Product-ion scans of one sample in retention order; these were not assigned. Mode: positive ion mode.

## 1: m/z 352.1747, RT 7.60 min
121.065 | 100,
232.112 | 64,
103.054 | 14,
93.069 | 13,
233.116 | 9,
122.068 | 9,
91.054 | 8,
101.060 | 8

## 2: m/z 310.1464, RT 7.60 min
228.122 | 100,
169.090 | 51,
105.033 | 47,
269.105 | 44,
105.069 | 43,
252.137 | 35,
111.087 | 35,
95.088 | 33,
186.111 | 33,
134.106 | 31,
291.083 | 30,
107.088 | 30,
184.105 | 29,
252.170 | 29,
114.096 | 28,
269.113 | 27,
228.149 | 27,
59.049 | 26,
98.060 | 26,
84.081 | 24,
158.059 | 24,
249.103 | 24

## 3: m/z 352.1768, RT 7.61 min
121.065 | 100,
232.112 | 65,
93.070 | 15,
103.054 | 14,
122.068 | 11,
91.054 | 10,
233.117 | 8,
101.059 | 7,
77.039 | 4

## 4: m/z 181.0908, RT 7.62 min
83.049 | 100,
121.065 | 98,
91.054 | 88,
163.076 | 71,
141.055 | 63,
149.060 | 58,
103.054 | 54,
93.070 | 53,
77.039 | 45,
95.049 | 40,
68.997 | 40,
53.038 | 38,
153.091 | 37,
79.054 | 30,
95.085 | 27,
105.070 | 23,
108.021 | 22,
55.054 | 22,
107.050 | 22,
105.045 | 21,
153.055 | 21,
81.070 | 20

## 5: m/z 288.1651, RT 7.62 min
225.128 | 100,
171.081 | 79,
105.071 | 72,
260.162 | 55,
108.083 | 40,
185.096 | 38,
288.166 | 35,
128.062 | 32,
105.034 | 32,
226.132 | 25,
129.069 | 24,
242.154 | 23,
207.120 | 20,
91.054 | 17,
155.086 | 17,
103.056 | 16,
114.093 | 15,
192.093 | 13,
270.157 | 12,
115.055 | 12,
143.085 | 11,
141.074 | 11

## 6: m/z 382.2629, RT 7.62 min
89.059 | 100,
45.034 | 71,
177.093 | 61,
133.086 | 58,
194.120 | 57,
59.049 | 51,
149.097 | 50,
123.079 | 40,
95.086 | 33,
103.075 | 33,
99.043 | 30,
199.133 | 30,
107.086 | 29,
137.060 | 29,
131.088 | 28,
230.045 | 27,
147.102 | 26,
141.091 | 26,
87.044 | 23,
114.092 | 22,
121.103 | 22,
101.059 | 21

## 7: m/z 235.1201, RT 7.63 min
91.054 | 100,
95.017 | 60,
117.070 | 51,
113.026 | 21,
77.005 | 21,
81.070 | 10,
105.033 | 9,
92.058 | 8,
115.053 | 7,
105.069 | 6,
159.115 | 5,
135.090 | 5,
129.069 | 5,
118.074 | 5,
178.085 | 4,
118.032 | 4,
79.053 | 4

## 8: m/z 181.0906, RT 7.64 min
83.049 | 100,
163.075 | 66,
141.054 | 63,
91.054 | 57,
68.997 | 50,
121.065 | 49,
149.060 | 40,
153.091 | 33,
93.070 | 29,
55.054 | 27,
53.038 | 25,
79.054 | 24,
95.049 | 21,
103.054 | 21,
77.039 | 21,
81.070 | 16,
105.070 | 16,
95.086 | 13,
125.095 | 13,
122.071 | 12,
105.044 | 12,
107.051 | 12

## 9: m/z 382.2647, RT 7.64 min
89.060 | 100,
194.118 | 94,
149.096 | 85,
177.091 | 74,
133.086 | 64,
107.086 | 44,
99.044 | 44,
121.101 | 37,
181.122 | 35,
123.079 | 34,
45.033 | 32,
109.065 | 32,
141.092 | 30,
59.048 | 29,
199.134 | 29,
103.076 | 29,
109.101 | 27,
114.091 | 26,
93.070 | 25,
135.116 | 24,
153.127 | 22,
91.054 | 22

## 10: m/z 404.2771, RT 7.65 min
89.059 | 100,
45.034 | 86,
133.086 | 62,
59.049 | 32,
103.076 | 31,
147.102 | 18,
177.113 | 18,
109.077 | 12,
87.044 | 11,
73.028 | 9,
101.060 | 9,
129.092 | 9,
107.070 | 9,
157.127 | 9,
221.117 | 9,
299.089 | 8,
95.085 | 8,
271.095 | 8,
190.084 | 8,
87.061 | 7,
281.076 | 7,
191.124 | 7

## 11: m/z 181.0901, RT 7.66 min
83.049 | 100,
163.075 | 72,
141.055 | 53,
121.065 | 51,
149.060 | 49,
68.997 | 46,
91.055 | 41,
55.054 | 36,
93.070 | 35,
153.091 | 31,
53.038 | 27,
79.054 | 26,
103.054 | 24,
77.038 | 23,
105.070 | 16,
81.070 | 15,
95.049 | 15,
153.055 | 13,
95.085 | 13,
125.095 | 13,
105.046 | 12,
107.049 | 12

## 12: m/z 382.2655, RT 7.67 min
149.096 | 100,
194.118 | 83,
177.092 | 77,
199.137 | 43,
182.050 | 42,
250.111 | 40,
141.092 | 36,
99.044 | 30,
107.086 | 29,
95.085 | 29,
181.121 | 29,
89.059 | 29,
109.065 | 26,
93.071 | 24,
135.117 | 23,
163.114 | 22,
121.101 | 22,
131.085 | 21,
133.086 | 20,
137.060 | 18,
153.129 | 18,
123.080 | 17

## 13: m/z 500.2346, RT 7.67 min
230.045 | 100,
300.125 | 33,
231.049 | 14,
310.109 | 8,
301.126 | 7,
482.214 | 6,
282.111 | 5,
482.229 | 5

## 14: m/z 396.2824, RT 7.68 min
163.112 | 100,
151.075 | 70,
208.133 | 69,
123.080 | 59,
95.085 | 50,
107.086 | 41,
133.101 | 40,
141.090 | 38,
191.107 | 37,
145.101 | 36,
326.118 | 35,
135.117 | 32,
138.090 | 30,
168.102 | 28,
181.122 | 28,
99.044 | 28,
109.064 | 27,
209.154 | 27,
394.315 | 24,
105.071 | 24,
191.142 | 21,
343.226 | 18

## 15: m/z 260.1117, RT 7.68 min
130.065 | 100,
143.073 | 94,
232.112 | 74,
154.065 | 52,
230.097 | 41,
95.086 | 22,
231.104 | 18,
217.089 | 18,
81.070 | 15,
115.054 | 15,
120.082 | 15,
123.081 | 13,
242.048 | 12,
203.125 | 11,
233.121 | 10,
243.106 | 9,
103.054 | 7,
144.077 | 7,
155.145 | 7,
67.053 | 7,
104.051 | 6,
186.055 | 6

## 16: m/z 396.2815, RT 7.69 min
163.112 | 100,
208.133 | 71,
95.085 | 51,
151.075 | 49,
123.080 | 46,
191.106 | 40,
107.085 | 38,
141.091 | 33,
135.118 | 27,
181.121 | 26,
99.044 | 25,
138.092 | 23,
145.101 | 22,
109.065 | 20,
343.224 | 20,
121.101 | 17,
199.132 | 17,
105.069 | 15,
203.146 | 14,
173.096 | 14,
153.128 | 13,
161.096 | 13

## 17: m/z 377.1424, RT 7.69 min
83.085 | 100,
249.052 | 85,
111.081 | 53,
151.075 | 49,
105.070 | 40,
55.054 | 31,
105.033 | 25,
123.081 | 19,
359.124 | 19,
95.086 | 17,
109.066 | 16,
129.091 | 16,
79.054 | 14,
91.054 | 13,
84.089 | 12,
377.142 | 12,
112.085 | 12,
375.215 | 11,
247.148 | 11,
133.066 | 10,
170.115 | 9,
106.074 | 9

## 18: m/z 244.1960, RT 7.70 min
226.180 | 100,
180.175 | 54,
163.148 | 46,
83.086 | 38,
181.158 | 32,
81.070 | 32,
198.184 | 30,
95.085 | 26,
55.054 | 25,
91.054 | 22,
97.102 | 21,
107.086 | 20,
121.102 | 18,
97.065 | 17,
93.069 | 17,
111.081 | 17,
79.055 | 16,
100.075 | 14,
173.133 | 14,
227.188 | 14,
124.110 | 13,
120.081 | 12

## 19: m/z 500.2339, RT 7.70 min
230.044 | 100,
300.122 | 28,
231.048 | 13,
178.088 | 11,
310.111 | 9,
482.216 | 8,
301.126 | 6,
282.110 | 4

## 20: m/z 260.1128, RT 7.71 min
143.073 | 100,
130.065 | 86,
232.113 | 71,
230.098 | 59,
154.065 | 46,
95.085 | 27,
231.104 | 23,
217.089 | 22,
144.075 | 18,
229.098 | 17,
123.082 | 17,
91.055 | 15,
131.069 | 14,
81.070 | 14,
203.124 | 14,
243.106 | 14,
115.055 | 14,
244.124 | 14,
103.054 | 12,
155.069 | 12,
135.093 | 12,
233.116 | 12

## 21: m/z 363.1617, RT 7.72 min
263.068 | 100,
165.091 | 82,
119.085 | 43,
93.070 | 36,
91.054 | 24,
55.054 | 16,
83.086 | 15,
123.081 | 15,
147.081 | 15,
264.071 | 14,
95.085 | 12,
105.070 | 12,
166.095 | 11,
79.054 | 10,
121.100 | 10,
137.096 | 8,
123.045 | 8,
151.077 | 7,
121.064 | 6,
221.019 | 6,
109.103 | 5,
120.089 | 5

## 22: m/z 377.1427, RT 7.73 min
105.033 | 100,
249.051 | 86,
83.087 | 71,
163.115 | 43,
151.077 | 40,
105.071 | 38,
111.080 | 33,
377.138 | 24,
95.086 | 22,
375.219 | 21,
208.132 | 21,
79.056 | 20,
55.055 | 18,
263.070 | 18,
107.086 | 18,
119.085 | 18,
194.143 | 17,
91.054 | 17,
45.034 | 16,
93.069 | 16,
123.082 | 14,
212.130 | 13

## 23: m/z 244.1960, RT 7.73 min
226.180 | 100,
163.149 | 63,
180.174 | 53,
55.054 | 44,
111.081 | 33,
181.157 | 29,
81.069 | 28,
227.182 | 24,
98.059 | 24,
198.185 | 24,
97.102 | 23,
136.099 | 23,
95.085 | 22,
83.086 | 21,
121.100 | 20,
107.085 | 20,
69.071 | 17,
57.069 | 17,
97.063 | 16,
129.068 | 16,
71.052 | 16,
209.193 | 16

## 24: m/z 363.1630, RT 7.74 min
263.067 | 100,
165.091 | 62,
249.052 | 44,
119.085 | 34,
151.075 | 28,
55.054 | 28,
105.070 | 25,
93.069 | 22,
91.054 | 21,
79.054 | 19,
123.080 | 17,
83.086 | 16,
264.070 | 10,
147.079 | 10,
95.085 | 8,
137.097 | 8,
109.065 | 7,
166.094 | 7,
123.044 | 7,
97.101 | 6,
105.034 | 6,
98.984 | 6

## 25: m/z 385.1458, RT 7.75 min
114.092 | 100,
285.051 | 66,
230.155 | 51,
212.132 | 39,
110.079 | 37,
244.167 | 37,
198.113 | 37,
259.193 | 34,
383.216 | 34,
99.044 | 33,
383.263 | 31,
289.016 | 30,
220.128 | 29,
119.084 | 29,
239.123 | 27,
121.099 | 27,
258.186 | 26,
366.193 | 26,
383.129 | 26,
159.118 | 25,
91.055 | 25,
96.080 | 25

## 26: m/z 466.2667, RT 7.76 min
156.081 | 100,
89.060 | 17,
133.086 | 11,
157.084 | 10,
45.034 | 8,
130.086 | 6,
230.044 | 6,
338.125 | 5,
114.092 | 5,
88.075 | 5,
177.112 | 4,
147.100 | 4

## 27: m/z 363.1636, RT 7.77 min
249.052 | 100,
151.075 | 60,
263.067 | 59,
165.091 | 38,
55.054 | 37,
105.070 | 30,
79.054 | 22,
91.054 | 20,
119.085 | 17,
123.080 | 14,
133.064 | 13,
95.086 | 13,
93.070 | 12,
97.101 | 11,
109.065 | 10,
83.086 | 10,
250.057 | 9,
107.085 | 8,
98.984 | 6,
264.071 | 6,
147.080 | 6,
267.064 | 4

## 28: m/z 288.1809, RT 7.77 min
232.112 | 100,
233.115 | 18

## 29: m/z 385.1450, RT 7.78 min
114.093 | 100,
96.079 | 51,
95.087 | 48,
212.126 | 41,
271.043 | 40,
285.069 | 38,
383.077 | 35,
335.113 | 33,
284.111 | 33,
202.061 | 30,
45.034 | 28,
383.226 | 27,
123.115 | 27,
311.115 | 27,
251.163 | 26,
198.113 | 25,
99.044 | 24,
145.102 | 24,
368.175 | 24,
122.061 | 23,
99.081 | 23,
213.131 | 23

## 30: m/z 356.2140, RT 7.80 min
114.091 | 100,
258.133 | 49,
96.081 | 47,
212.128 | 43,
328.212 | 37,
230.140 | 34,
240.124 | 19,
310.200 | 16,
194.119 | 8,
338.197 | 8,
259.137 | 7,
213.132 | 7,
115.094 | 6,
81.070 | 6,
329.215 | 6,
231.142 | 5,
340.150 | 4

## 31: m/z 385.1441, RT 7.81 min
385.140 | 100,
114.092 | 19,
383.234 | 13,
383.216 | 12,
96.080 | 10,
212.129 | 8,
179.146 | 8,
209.167 | 8,
256.103 | 8,
244.173 | 7,
109.064 | 7,
310.202 | 6,
95.085 | 6,
133.088 | 6,
239.069 | 6,
338.211 | 6,
123.082 | 6,
115.079 | 5,
179.105 | 5,
231.058 | 5,
285.058 | 5,
345.034 | 5

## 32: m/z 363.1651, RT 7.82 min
263.068 | 100,
165.091 | 64,
119.085 | 43,
55.054 | 31,
91.054 | 27,
93.070 | 26,
249.052 | 21,
83.085 | 19,
79.054 | 17,
105.070 | 16,
151.075 | 15,
264.072 | 15,
147.080 | 14,
109.064 | 10,
123.045 | 9,
137.096 | 9,
166.095 | 8,
163.112 | 7,
95.049 | 7,
98.984 | 7,
95.085 | 7,
123.079 | 6

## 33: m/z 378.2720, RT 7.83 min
163.112 | 100,
95.085 | 91,
208.133 | 90,
107.085 | 64,
151.075 | 63,
191.106 | 60,
99.043 | 49,
145.102 | 48,
123.081 | 47,
105.070 | 43,
135.116 | 41,
181.122 | 35,
199.134 | 28,
121.101 | 27,
141.093 | 27,
138.090 | 27,
109.066 | 24,
93.070 | 23,
180.140 | 23,
113.096 | 23,
263.066 | 21,
153.127 | 20

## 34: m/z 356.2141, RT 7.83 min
212.128 | 100,
96.081 | 100,
114.092 | 96,
240.123 | 66,
258.134 | 58,
310.201 | 53,
338.195 | 39,
328.211 | 36,
230.140 | 29,
194.118 | 15,
81.070 | 14,
213.132 | 11,
340.154 | 10,
311.209 | 9,
241.125 | 8,
259.137 | 8,
339.202 | 7,
97.084 | 6,
329.214 | 6,
115.094 | 6,
79.054 | 5,
231.138 | 5

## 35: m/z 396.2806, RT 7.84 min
163.112 | 100,
208.133 | 82,
95.086 | 68,
191.107 | 36,
151.075 | 32,
107.086 | 30,
99.044 | 29,
123.081 | 29,
181.122 | 26,
135.117 | 26,
141.091 | 24,
343.226 | 20,
145.101 | 20,
199.133 | 20,
138.092 | 16,
378.263 | 15,
109.065 | 15,
85.065 | 15,
121.101 | 14,
93.070 | 14,
360.253 | 12,
113.097 | 12

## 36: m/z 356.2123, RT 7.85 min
212.128 | 100,
96.081 | 99,
114.091 | 84,
240.123 | 63,
258.134 | 60,
310.200 | 59,
328.211 | 35,
338.195 | 30,
230.138 | 28,
194.117 | 14,
213.131 | 14,
81.070 | 11,
311.204 | 10,
241.125 | 9,
259.140 | 7,
329.214 | 7,
97.084 | 7,
356.212 | 6,
339.199 | 6,
115.095 | 5,
340.160 | 4,
105.070 | 4

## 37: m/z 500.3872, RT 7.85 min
117.091 | 100,
59.049 | 95,
175.133 | 62,
233.175 | 31,
483.352 | 25,
500.383 | 9,
484.357 | 9,
291.216 | 8,
57.033 | 7,
115.076 | 6,
118.094 | 6,
311.110 | 6,
176.136 | 6,
309.227 | 6,
251.184 | 6,
383.131 | 5,
89.060 | 5,
133.086 | 4,
99.080 | 4,
323.117 | 4,
341.122 | 4

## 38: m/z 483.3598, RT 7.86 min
117.091 | 100,
59.049 | 89,
175.132 | 46,
233.175 | 14,
354.126 | 9,
115.075 | 7,
88.075 | 7,
57.034 | 6,
130.086 | 6,
230.042 | 5,
118.094 | 5,
176.136 | 5,
114.091 | 4,
311.110 | 4

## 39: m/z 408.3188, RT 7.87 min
354.280 | 100,
337.252 | 48,
355.282 | 28,
294.150 | 26,
372.289 | 24,
319.243 | 17,
209.131 | 16,
100.077 | 15,
338.255 | 14,
227.145 | 12,
159.117 | 12,
107.086 | 11,
213.168 | 11,
199.148 | 10,
133.102 | 9,
145.101 | 9,
227.177 | 8,
373.296 | 8,
211.147 | 8,
151.076 | 8,
185.133 | 8,
98.985 | 7

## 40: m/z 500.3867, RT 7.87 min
117.091 | 100,
59.049 | 98,
175.133 | 65,
233.175 | 36,
483.359 | 36,
500.381 | 14,
484.354 | 13,
291.218 | 12,
383.135 | 12,
311.116 | 12,
115.076 | 11,
341.126 | 10,
176.136 | 8,
99.080 | 8,
309.231 | 7,
323.114 | 7,
251.185 | 6,
118.094 | 5,
401.166 | 5,
89.061 | 5,
133.087 | 5,
87.043 | 4

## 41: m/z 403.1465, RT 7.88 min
361.129 | 100,
331.119 | 55,
105.033 | 48,
253.073 | 40,
401.360 | 37,
332.123 | 22,
362.131 | 21,
283.081 | 12,
283.093 | 9,
232.112 | 8,
254.076 | 6,
400.355 | 6,
343.118 | 5,
289.108 | 5

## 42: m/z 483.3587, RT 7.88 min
117.091 | 100,
59.049 | 84,
175.133 | 46,
354.126 | 18,
233.175 | 16,
130.086 | 14,
311.114 | 12,
88.075 | 11,
115.075 | 9,
118.094 | 8,
147.105 | 7,
291.094 | 6,
178.087 | 6,
60.053 | 6,
355.129 | 6,
133.086 | 6,
99.080 | 5,
89.060 | 5,
295.130 | 5,
291.213 | 5,
321.098 | 5,
95.085 | 5

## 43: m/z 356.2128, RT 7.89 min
114.091 | 100,
212.128 | 89,
96.081 | 88,
258.134 | 60,
240.122 | 56,
310.201 | 55,
328.212 | 51,
230.139 | 32,
338.196 | 29,
194.118 | 13,
311.205 | 11,
213.133 | 9,
329.214 | 9,
81.070 | 8,
259.136 | 8,
97.085 | 8,
241.127 | 8,
339.197 | 7,
115.095 | 6,
99.081 | 5

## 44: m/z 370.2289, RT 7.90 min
352.212 | 100,
212.128 | 82,
310.201 | 72,
96.081 | 62,
114.092 | 35,
254.139 | 30,
353.215 | 26,
194.117 | 19,
328.213 | 17,
311.208 | 15,
213.133 | 13,
272.147 | 13,
81.070 | 10,
105.070 | 5,
255.141 | 5

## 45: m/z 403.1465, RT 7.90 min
361.129 | 100,
331.120 | 89,
403.141 | 81,
105.034 | 55,
253.073 | 47,
401.362 | 46,
332.125 | 25,
362.132 | 23,
283.084 | 13,
343.119 | 11,
232.110 | 10,
98.985 | 9,
254.069 | 9,
130.064 | 8,
230.120 | 8,
83.084 | 7,
363.134 | 7,
400.361 | 7,
373.132 | 6,
221.128 | 6,
289.114 | 6,
133.085 | 6

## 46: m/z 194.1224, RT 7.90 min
194.120 | 100,
134.059 | 92,
176.107 | 72,
121.065 | 71,
133.052 | 63,
146.059 | 39,
91.054 | 30,
160.078 | 28,
110.024 | 27,
108.045 | 25,
96.043 | 24,
147.070 | 19,
161.084 | 18,
122.059 | 18,
138.055 | 17,
192.064 | 16,
119.050 | 15,
120.044 | 15,
104.050 | 14,
103.056 | 14,
112.038 | 13,
135.044 | 12

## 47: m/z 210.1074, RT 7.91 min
115.054 | 100,
169.077 | 92,
98.060 | 82,
70.065 | 81,
86.096 | 58,
91.054 | 51,
107.049 | 46,
143.061 | 45,
183.150 | 38,
168.066 | 38,
142.064 | 33,
193.076 | 32,
183.093 | 27,
154.073 | 27,
140.053 | 26,
117.057 | 25,
114.091 | 21,
138.126 | 20,
194.071 | 20,
195.077 | 18,
182.084 | 15,
166.063 | 15

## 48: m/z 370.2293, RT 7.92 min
352.211 | 100,
212.128 | 94,
310.201 | 84,
96.080 | 64,
114.091 | 50,
254.140 | 32,
328.211 | 24,
272.148 | 23,
353.214 | 19,
194.118 | 18,
311.204 | 15,
230.141 | 8,
81.070 | 7,
255.141 | 7,
213.132 | 7,
329.218 | 5

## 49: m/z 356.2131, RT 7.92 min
212.128 | 100,
96.081 | 88,
240.122 | 58,
114.091 | 56,
310.201 | 52,
258.133 | 37,
338.195 | 30,
328.212 | 29,
194.118 | 15,
230.139 | 14,
213.132 | 13,
241.125 | 9,
311.205 | 9,
97.084 | 7,
339.197 | 7,
356.208 | 6,
259.138 | 6,
115.094 | 5,
329.214 | 4

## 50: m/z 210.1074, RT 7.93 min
169.076 | 100,
115.054 | 65,
193.075 | 48,
70.065 | 44,
86.096 | 43,
183.148 | 41,
57.070 | 33,
98.060 | 31,
117.057 | 30,
95.085 | 28,
140.047 | 25,
143.061 | 25,
142.065 | 24,
183.091 | 22,
91.054 | 21,
114.093 | 21,
138.127 | 18,
167.062 | 17,
81.070 | 16,
107.049 | 16,
168.067 | 15,
166.065 | 14

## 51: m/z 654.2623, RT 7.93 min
426.118 | 100,
123.080 | 53,
95.049 | 41,
211.132 | 34,
427.119 | 27,
317.065 | 16,
408.106 | 14,
161.095 | 13,
135.081 | 12,
193.124 | 11,
343.068 | 11,
109.065 | 10,
299.057 | 10,
494.141 | 9,
89.059 | 9,
137.096 | 9,
358.059 | 9,
153.091 | 9,
107.085 | 8,
512.157 | 8,
95.084 | 7,
514.163 | 7

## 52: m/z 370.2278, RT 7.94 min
352.211 | 100,
212.128 | 98,
114.091 | 86,
96.080 | 77,
310.200 | 72,
254.138 | 57,
272.148 | 51,
328.211 | 33,
194.118 | 19,
353.217 | 18,
213.131 | 16,
230.139 | 15,
311.206 | 14,
81.070 | 10,
273.151 | 8,
156.101 | 7,
329.214 | 7,
97.084 | 6,
115.094 | 6,
255.139 | 5,
284.112 | 4

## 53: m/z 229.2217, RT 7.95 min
57.070 | 100,
95.086 | 69,
109.101 | 54,
55.054 | 33,
81.070 | 31,
127.112 | 30,
85.101 | 26,
113.097 | 24,
69.069 | 15,
91.055 | 13,
79.053 | 12,
67.054 | 11,
114.097 | 11,
114.091 | 10,
175.152 | 10,
97.101 | 9,
83.087 | 8,
111.117 | 7,
121.064 | 7,
99.081 | 7,
176.083 | 7,
181.948 | 7

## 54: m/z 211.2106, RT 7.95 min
169.076 | 100,
70.065 | 58,
57.070 | 56,
193.077 | 51,
115.054 | 50,
98.060 | 39,
86.097 | 36,
81.070 | 36,
95.086 | 31,
183.148 | 26,
55.054 | 24,
109.101 | 21,
67.054 | 20,
154.073 | 19,
167.061 | 19,
114.091 | 18,
85.102 | 17,
140.052 | 15,
142.065 | 15,
138.127 | 14,
91.053 | 14,
192.069 | 13

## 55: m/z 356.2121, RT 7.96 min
212.128 | 100,
96.081 | 86,
240.122 | 56,
310.201 | 51,
114.092 | 38,
338.195 | 36,
258.133 | 30,
194.117 | 16,
328.211 | 15,
213.131 | 13,
311.204 | 12,
230.139 | 10,
241.127 | 9,
339.197 | 9,
259.138 | 7,
99.081 | 5,
356.217 | 5,
97.084 | 5,
195.102 | 5

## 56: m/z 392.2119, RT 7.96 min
263.070 | 100,
249.052 | 89,
83.086 | 72,
125.096 | 52,
151.074 | 52,
105.069 | 43,
55.054 | 31,
390.162 | 31,
111.081 | 31,
165.090 | 31,
354.252 | 30,
107.086 | 28,
109.065 | 28,
119.085 | 26,
79.053 | 26,
354.264 | 24,
373.139 | 23,
97.101 | 22,
109.101 | 22,
93.069 | 21,
95.086 | 21,
390.297 | 19

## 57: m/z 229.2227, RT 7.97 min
57.070 | 100,
95.085 | 70,
55.054 | 41,
109.102 | 41,
81.070 | 40,
85.101 | 34,
113.096 | 33,
211.086 | 20,
97.099 | 20,
127.111 | 20,
121.065 | 18,
91.054 | 14,
83.086 | 14,
168.083 | 14,
128.115 | 13,
69.069 | 12,
105.034 | 12,
86.096 | 11,
93.070 | 11,
123.117 | 10,
146.962 | 9,
193.075 | 9

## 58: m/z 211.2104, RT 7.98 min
169.076 | 100,
193.075 | 56,
70.065 | 53,
86.096 | 36,
115.054 | 34,
98.060 | 28,
95.086 | 22,
57.069 | 21,
167.058 | 19,
183.150 | 18,
167.063 | 17,
140.050 | 16,
192.068 | 16,
168.068 | 16,
154.076 | 15,
114.092 | 14,
81.070 | 13,
170.080 | 12,
67.055 | 11,
55.054 | 11,
138.129 | 11,
166.069 | 10

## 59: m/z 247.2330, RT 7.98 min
57.070 | 100,
95.085 | 94,
109.101 | 87,
113.096 | 48,
81.069 | 43,
127.112 | 32,
55.055 | 26,
85.100 | 24,
67.055 | 23,
69.071 | 18,
123.118 | 16,
97.101 | 16,
85.064 | 16,
111.117 | 14,
120.084 | 12,
110.104 | 12,
99.080 | 12,
105.033 | 12,
93.067 | 12,
173.104 | 11,
83.086 | 10,
137.133 | 10

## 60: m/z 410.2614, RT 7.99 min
101.060 | 100,
125.096 | 68,
151.077 | 54,
123.081 | 46,
340.132 | 44,
95.086 | 40,
111.080 | 39,
107.086 | 31,
97.100 | 23,
163.112 | 23,
109.063 | 18,
208.132 | 18,
191.106 | 18,
289.181 | 17,
105.070 | 16,
110.059 | 15,
109.102 | 15,
175.111 | 14,
121.065 | 14,
328.220 | 14,
173.098 | 14,
159.116 | 13

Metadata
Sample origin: Salinispora arenicola
Instrument: QToF Bruker Impact 2
Study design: Salinispora arenicola SH-78 from a marine sponge was grown with the OSMAC approach, varying culture time, medium and solid or liquid support.
Setting: solid culture
Extract: ethyl acetate
Time: 14 days
Medium: A1 solid agar medium
Strain: SH-78
Material: culture extract
Title: Salinispora Arenicola Culture Solide 14 jours Acetate
